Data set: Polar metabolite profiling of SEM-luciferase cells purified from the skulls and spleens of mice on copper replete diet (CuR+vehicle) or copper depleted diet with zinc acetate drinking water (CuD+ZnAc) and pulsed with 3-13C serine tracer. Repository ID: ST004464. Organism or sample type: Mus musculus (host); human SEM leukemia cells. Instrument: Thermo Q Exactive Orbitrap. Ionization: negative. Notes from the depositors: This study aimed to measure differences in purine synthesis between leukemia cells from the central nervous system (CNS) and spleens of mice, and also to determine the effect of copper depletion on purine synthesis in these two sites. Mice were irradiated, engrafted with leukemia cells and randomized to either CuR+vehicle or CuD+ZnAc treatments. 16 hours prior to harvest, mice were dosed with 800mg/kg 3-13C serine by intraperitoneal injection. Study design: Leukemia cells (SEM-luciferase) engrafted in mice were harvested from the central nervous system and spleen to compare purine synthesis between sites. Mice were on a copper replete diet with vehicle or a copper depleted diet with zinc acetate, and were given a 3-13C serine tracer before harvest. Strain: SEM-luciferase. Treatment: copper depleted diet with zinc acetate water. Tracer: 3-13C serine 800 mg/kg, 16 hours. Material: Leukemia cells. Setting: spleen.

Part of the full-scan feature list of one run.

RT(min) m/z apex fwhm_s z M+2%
11.02 505.065 2.6e5 30 - -
11.02 241.036 2.2e5 26 - -
11.02 570.999 2.2e5 16 - -
11.02 144.997 2.1e5 35 - -
11.02 407.064 1.6e5 7 - -
11.02 139.976 1.6e5 24 - -
11.02 127.999 1.6e5 6 - -
11.02 163.077 1.4e5 49 - -
11.02 243.052 1.3e5 8 - -
11.02 337.013 9.1e4 12 - -
11.04 153.991 6.2e5 44 - -
11.04 365.037 6.1e5 27 - -
11.04 265.057 5.6e5 18 - -
11.04 184.986 5.1e5 20 - -
11.04 201.004 2.2e5 22 - -
11.04 341.197 1.7e5 12 - -
11.04 558.113 1.6e5 13 - -
11.04 122.968 1.6e5 28 - -
11.04 166.023 1.5e5 12 - -
11.04 171.988 1.4e5 11 - -
11.04 124.004 1.2e5 9 - -
11.04 189.005 1.2e5 9 - -
11.06 278.999 2.1e5 27 - -
11.06 139.023 1.8e5 16 - -
11.06 232.041 1.5e5 5 - -
11.06 191.057 1.5e5 13 - -
11.06 196.026 1.1e5 7 - -
11.08 426.071 8.2e5 34 - -
11.08 288.918 7.5e5 160 - -
11.08 541.086 3.9e5 18 - -
11.08 523.076 2.9e5 23 - -
11.08 207.030 2.8e5 84 - -
11.08 154.049 1.5e5 23 - -
11.10 285.026 1.0e6 16 - -
11.10 402.012 5.1e5 18 - -
11.10 198.062 3.3e5 5 - -
11.10 425.074 2.8e5 25 - -
11.10 223.025 1.8e5 50 - -
11.10 317.053 1.6e5 14 - -
11.10 175.087 1.3e5 30 - -
11.10 198.013 1.1e5 13 - -
11.12 477.071 4.1e5 14 - -
11.12 154.006 2.2e5 35 - -
11.12 168.981 1.2e5 7 - -
11.12 540.089 1.0e5 9 - -
11.14 197.980 1.0e6 19 - -
11.14 95.014 1.7e5 6 - -
11.14 226.997 1.7e5 26 - -
11.14 213.078 1.6e5 9 - -
11.14 366.040 1.5e5 6 - -
11.14 179.020 1.4e5 13 - -
11.14 391.090 1.3e5 16 - -
11.14 201.982 1.1e5 13 - -
11.16 257.031 3.6e5 18 - -
11.16 408.060 3.2e5 45 - -
11.16 198.060 2.1e5 11 - -
11.16 233.155 1.7e5 29 - -
11.16 206.163 1.5e5 13 - -
11.16 371.011 1.1e5 8 - -
11.16 476.073 1.1e5 7 - -
11.16 160.026 1.0e5 7 - -
11.18 112.988 1.3e6 13 - -
11.18 305.052 9.1e5 22 1 -
11.18 390.983 6.3e5 13 1 -
11.18 237.125 2.5e5 37 - -
11.18 427.074 2.5e5 22 - -
11.18 395.084 2.4e5 34 - -
11.18 382.966 2.0e5 57 - -
11.18 170.995 1.9e5 25 - -
11.18 380.987 1.6e5 38 - -
11.18 148.994 1.3e5 14 - -
11.18 207.051 1.3e5 20 - -
11.18 116.007 1.2e5 46 - -
11.18 271.228 1.0e5 8 - -
11.20 193.036 5.8e5 18 - -
11.20 179.035 2.3e5 14 - -
11.20 389.987 2.1e5 9 - -
11.20 94.993 2.1e5 61 - -
11.20 441.071 1.9e5 9 - -
11.20 197.972 1.8e5 6 - -
11.20 289.019 1.7e5 7 - -
11.20 232.010 1.7e5 16 - -
11.20 181.026 1.6e5 15 - -
11.20 127.999 1.6e5 14 - -
11.20 150.002 1.2e5 9 - -
11.20 154.985 1.0e5 8 - -
11.22 197.979 1.2e6 64 - -
11.22 393.049 1.1e6 16 1 -
11.22 279.036 8.7e5 14 - -
11.22 425.039 6.9e5 12 - -
11.22 175.017 5.6e5 25 - -
11.22 197.913 3.3e5 16 - -
11.22 349.042 2.0e5 18 - -
11.22 273.062 1.7e5 12 - -
11.22 129.092 1.3e5 21 - -
11.22 205.036 1.3e5 14 - -
11.24 140.981 3.1e5 9 - -
11.24 174.963 1.7e5 19 - -
11.24 439.036 1.2e5 11 - -
11.24 241.218 1.0e5 19 - -
11.26 313.005 3.0e6 18 1 4
11.26 312.009 8.7e5 13 - -
11.26 270.992 4.7e5 19 - -
11.26 426.058 3.6e5 8 - -
11.26 235.027 2.7e5 26 - -
11.26 269.015 1.8e5 7 - -
11.26 151.040 1.2e5 9 - -
11.26 301.021 1.2e5 16 - -
11.26 96.985 1.2e5 8 - -
11.26 365.055 1.2e5 8 - -
11.26 124.004 1.0e5 7 - -
11.28 427.055 1.2e6 9 1 -
11.28 281.016 8.9e5 28 - -
11.28 100.988 5.5e5 14 - -
11.28 381.050 5.3e5 20 - -
11.28 322.972 3.9e5 18 - -
11.28 263.005 3.6e5 23 - -
11.28 441.051 3.0e5 11 - -
11.28 82.030 1.3e5 9 - -
11.28 123.015 1.2e5 29 - -
11.28 182.994 1.2e5 19 - -
11.28 100.012 1.2e5 20 - -
11.28 82.996 1.1e5 11 - -
11.30 409.100 1.1e6 25 1 -
11.30 391.053 7.0e5 26 1 -
11.30 371.540 4.6e5 11 - -
11.30 352.974 2.4e5 75 - -
11.30 485.060 2.2e5 7 - -
11.30 93.035 1.7e5 26 - -
11.30 259.055 1.6e5 70 - -
11.30 269.040 1.4e5 14 - -
11.31 265.021 2.5e6 29 - -
11.31 304.997 6.6e5 11 - -
11.31 365.018 5.2e5 12 - -
11.31 197.999 3.5e5 25 - -
11.31 744.088 3.3e5 12 - -
11.31 283.068 2.8e5 14 - -
11.31 214.000 2.5e5 32 - -
11.31 304.000 2.1e5 8 - -
11.31 328.981 2.1e5 21 - -
11.31 364.022 2.1e5 7 - -
11.31 380.052 2.0e5 7 - -
11.31 244.015 1.3e5 6 - -
11.33 321.009 7.0e5 13 - -
11.33 277.019 3.9e5 14 - -
11.33 198.063 2.5e5 26 - -
11.33 290.005 1.7e5 16 - -
11.33 505.084 1.5e5 22 - -
11.35 306.016 2.3e6 12 - -
11.35 204.980 9.8e5 9 - -
11.35 186.965 6.8e5 15 - -
11.35 263.022 4.6e5 14 - -
11.35 155.035 4.0e5 20 - -
11.35 510.958 3.3e5 12 - -
11.35 200.953 3.2e5 9 - -
11.35 131.999 2.7e5 11 - -
11.35 126.944 2.2e5 16 - -
11.35 203.984 2.1e5 11 - -
11.35 364.053 2.1e5 19 - -
11.35 340.983 1.7e5 8 - -
11.35 347.027 1.4e5 15 - -
11.37 298.918 2.3e6 11 1 6
11.37 200.966 1.8e6 14 - -
11.37 128.968 1.2e6 13 1 16
11.37 272.010 1.1e6 11 - -
11.37 215.057 7.8e5 20 - -
11.37 291.017 5.2e5 11 - -
11.37 288.005 4.2e5 16 - -
11.37 233.012 3.5e5 16 - -
11.37 201.022 3.4e5 14 - -
11.37 312.943 3.4e5 14 - -
11.37 261.006 3.2e5 13 - -
11.37 178.984 2.1e5 13 - -
11.37 259.008 1.7e5 9 - -
11.37 277.145 1.4e5 9 - -
11.37 208.947 1.2e5 9 - -
11.39 210.973 3.1e6 16 - -
11.39 201.041 1.4e6 18 - -
11.39 289.002 1.4e6 18 - -
11.39 132.995 1.0e6 12 - -
11.39 290.948 5.8e5 11 - -
11.39 221.939 5.6e5 12 - -
11.39 202.942 5.6e5 11 - -
11.39 245.012 4.2e5 18 - -
11.39 198.955 2.7e5 27 - -
11.39 211.972 2.3e5 13 - -
11.39 282.957 2.2e5 12 - -
11.39 471.100 1.9e5 25 - -
11.39 149.955 1.7e5 11 - -
11.39 372.041 1.4e5 11 - -
11.39 424.921 1.4e5 12 - -
11.39 376.895 1.3e5 7 - -
11.39 248.081 9.8e4 13 - -
11.41 110.970 2.4e6 15 - -
11.41 88.991 9.0e5 11 - -
11.41 209.976 7.9e5 18 - -
11.41 88.992 3.7e5 13 - -
11.41 89.011 3.4e5 11 - -
11.41 266.024 3.2e5 26 - -
11.41 251.078 2.3e5 18 - -
11.41 88.965 2.2e5 16 - -
11.41 88.993 2.1e5 15 - -
11.41 235.010 1.9e5 25 - -
11.43 287.954 5.5e5 19 - -
11.43 588.076 2.4e5 15 - -
11.43 269.213 2.2e5 28 - -
11.43 166.051 1.4e5 62 - -
11.45 288.950 2.2e6 18 - -
11.45 270.940 7.4e5 20 - -
11.45 203.020 7.4e5 13 - -
11.45 335.063 4.6e5 47 - -
11.45 150.963 2.3e5 20 - -
11.45 88.982 1.8e5 12 - -
11.45 212.970 1.7e5 12 - -
11.45 384.990 1.4e5 8 - -
11.47 112.988 9.0e5 12 - -
11.47 289.950 3.4e5 11 - -
11.47 366.928 3.1e5 9 - -
11.47 130.051 1.7e5 51 - -
11.47 102.056 1.7e5 9 - -
11.47 320.915 1.6e5 13 - -
11.47 82.030 1.4e5 25 - -
11.47 167.005 1.4e5 13 - -
11.47 185.083 1.0e5 12 - -
11.49 408.048 1.1e6 19 - -
11.49 138.971 3.3e5 7 - -
11.49 308.073 2.4e5 15 - -
11.49 269.943 2.0e5 13 - -
11.49 348.918 1.9e5 12 - -
11.49 171.067 1.8e5 25 - -
11.49 513.091 1.5e5 16 - -
11.49 143.072 1.5e5 29 - -
11.49 241.218 1.1e5 7 - -
11.51 166.975 6.9e5 13 - -
11.51 617.156 4.3e5 13 - -
11.51 273.026 3.0e5 25 - -
11.51 196.062 1.3e5 23 - -
11.51 141.031 1.3e5 18 - -
11.51 235.046 1.1e5 8 - -
11.53 205.000 7.0e5 16 - -
11.53 611.148 3.7e5 11 - -
11.53 143.035 2.3e5 36 - -
11.53 423.079 2.0e5 63 - -
11.55 303.037 9.6e5 20 - -
11.55 154.003 4.9e5 15 - -
11.55 208.938 3.1e5 19 - -
11.55 231.015 2.5e5 12 - -
11.55 231.051 2.5e5 16 - -
11.55 425.095 2.2e5 54 - -
11.55 349.042 1.6e5 13 - -
11.55 151.040 1.4e5 11 - -
11.55 171.988 1.4e5 16 - -
11.55 153.947 1.2e5 8 - -
11.57 394.993 1.8e5 18 - -
11.57 425.039 1.6e5 8 - -
11.57 365.074 1.5e5 53 - -
11.57 323.063 1.4e5 16 - -
11.57 230.981 1.2e5 14 - -
11.59 391.034 2.7e6 23 1 -
11.59 118.942 1.2e6 23 - -
11.59 138.971 8.5e5 12 - -
11.59 208.986 1.9e5 33 - -
11.59 113.000 1.3e5 13 - -
11.59 521.060 1.3e5 11 - -
11.59 347.044 1.2e5 15 - -
11.59 243.015 9.7e4 9 - -
11.61 390.038 7.0e5 23 - -
11.61 492.933 5.3e5 8 - -
11.61 151.052 1.4e5 14 - -
11.61 336.860 1.3e5 13 - -
11.63 186.005 2.8e6 16 1 -
11.63 142.015 1.3e6 18 - -
11.63 272.042 7.9e5 14 - -
11.63 216.910 7.0e5 13 - -
11.63 98.956 6.2e5 18 - -
11.63 170.994 3.9e5 16 - -
11.63 416.029 3.1e5 9 - -
11.63 175.019 3.0e5 11 - -
11.63 407.029 2.0e5 13 - -
11.63 541.085 1.9e5 20 - -
11.63 247.036 1.3e5 13 - -
11.63 139.990 1.3e5 8 - -
11.63 148.994 1.2e5 14 - -
11.63 139.023 1.2e5 21 - -
11.63 99.020 1.1e5 11 - -
11.63 155.976 1.0e5 9 - -
11.65 365.037 1.2e6 18 - -
11.65 172.958 5.5e5 34 - -
11.65 194.928 3.8e5 14 - -
11.65 278.999 2.2e5 34 - -
11.65 611.990 1.8e5 11 - -
11.65 263.041 1.8e5 21 - -
11.65 164.990 1.8e5 14 - -
11.65 431.015 1.6e5 14 - -
11.65 380.545 1.4e5 13 - -
11.65 108.046 1.4e5 13 - -
11.65 269.132 1.3e5 5 - -
11.65 128.038 1.2e5 16 - -
11.67 112.988 1.1e6 13 - -
11.67 375.039 3.6e5 21 - -
11.67 400.034 2.7e5 12 - -
11.67 272.993 2.6e5 13 - -
11.67 134.916 1.7e5 13 - -
11.67 181.026 1.5e5 12 - -
11.67 359.044 1.5e5 9 - -
11.67 114.936 1.4e5 16 - -
11.67 237.077 1.2e5 14 - -
11.68 297.883 4.1e5 15 - -
11.68 261.026 2.8e5 15 - -
11.68 362.994 2.3e5 28 - -
11.68 566.082 1.5e5 6 - -
11.68 129.092 1.4e5 27 - -
11.68 172.971 1.4e5 32 - -
11.68 322.079 1.3e5 11 - -
11.68 335.965 1.3e5 11 - -
11.68 200.009 1.2e5 12 - -
11.68 497.079 1.1e5 7 - -
11.68 291.027 1.0e5 7 - -
11.70 335.017 2.9e5 35 - -
11.70 167.994 1.9e5 5 - -
11.70 93.035 1.4e5 11 - -
11.70 202.036 1.3e5 30 - -
11.70 211.025 1.3e5 14 - -
11.70 175.062 1.3e5 20 - -
11.72 98.967 6.7e5 21 - -
11.72 197.999 4.9e5 12 - -
11.72 331.032 3.6e5 30 - -
11.72 319.990 3.0e5 15 - -
11.72 112.041 2.0e5 32 - -
11.72 168.031 2.0e5 43 - -
11.72 449.059 1.7e5 13 - -
11.72 257.031 1.6e5 14 - -
11.72 231.000 1.5e5 5 - -
11.72 212.990 1.4e5 11 - -
11.72 162.020 1.4e5 11 - -
11.72 374.042 1.4e5 13 - -
11.72 201.077 1.3e5 15 - -
11.72 130.999 1.2e5 18 - -
11.72 401.055 1.1e5 8 - -
11.74 158.010 2.9e5 55 - -
11.74 335.053 2.0e5 21 - -
11.74 163.077 1.8e5 8 - -
11.74 136.004 1.7e5 13 - -
11.74 293.998 1.4e5 9 - -
11.74 451.074 1.4e5 8 - -
11.76 337.042 3.4e5 18 - -
11.76 321.002 3.4e5 36 - -
11.76 215.020 2.3e5 14 - -
11.76 366.041 1.8e5 15 - -
11.78 504.931 1.2e6 15 1 22
11.78 112.988 1.2e6 8 - -
11.78 442.018 7.7e5 14 - -
11.78 295.886 4.7e5 23 - -
11.78 351.058 3.0e5 20 - -
11.78 433.064 2.2e5 29 - -
11.78 87.045 1.5e5 11 - -
11.80 300.037 3.4e5 11 - -
11.80 171.103 2.1e5 27 - -
11.80 150.002 1.4e5 25 - -
11.82 482.963 2.5e6 13 1 -
11.82 251.962 1.1e6 17 - -
11.82 294.994 5.5e5 15 - -
11.82 124.041 2.0e5 48 - -
11.82 241.036 1.6e5 15 - -
11.82 157.087 1.5e5 18 - -
11.82 109.030 1.4e5 14 - -
11.84 286.920 1.5e6 176 - -
11.84 347.027 3.1e5 12 - -
11.84 337.332 2.1e5 83 - -
11.84 252.961 2.1e5 7 - -
11.84 363.038 1.9e5 28 - -
11.86 359.027 1.6e6 19 - -
11.86 207.015 1.1e6 15 - -
11.86 402.996 6.0e5 24 - -
11.86 318.048 4.8e5 29 - -
11.86 154.948 2.3e5 76 - -
11.88 156.996 8.3e5 8 - -
11.88 252.463 3.1e5 13 - -
11.88 291.036 2.4e5 28 - -
11.90 198.065 7.5e5 5 - -
11.92 124.023 2.1e5 16 - -
11.94 453.090 8.3e5 61 - -
11.94 321.047 7.0e5 17 - -
11.94 193.008 5.0e5 33 - -
11.96 197.972 1.2e6 20 - -
11.96 421.064 1.2e6 15 - -
11.96 277.057 6.3e5 23 - -
11.96 95.014 6.1e5 9 - -
11.96 185.009 5.2e5 13 - -
11.96 161.036 4.8e5 25 - -
11.96 137.998 4.7e5 19 - -
11.96 138.990 4.4e5 9 - -
11.98 139.994 3.3e6 22 - -
11.98 125.995 2.4e6 22 - -
11.98 125.007 2.0e6 25 - -
11.98 198.061 1.4e6 12 - -
11.98 126.986 1.2e6 22 - -
11.98 418.964 8.9e5 15 - -
11.98 164.018 6.8e5 17 - -
11.98 317.937 5.4e5 19 - -
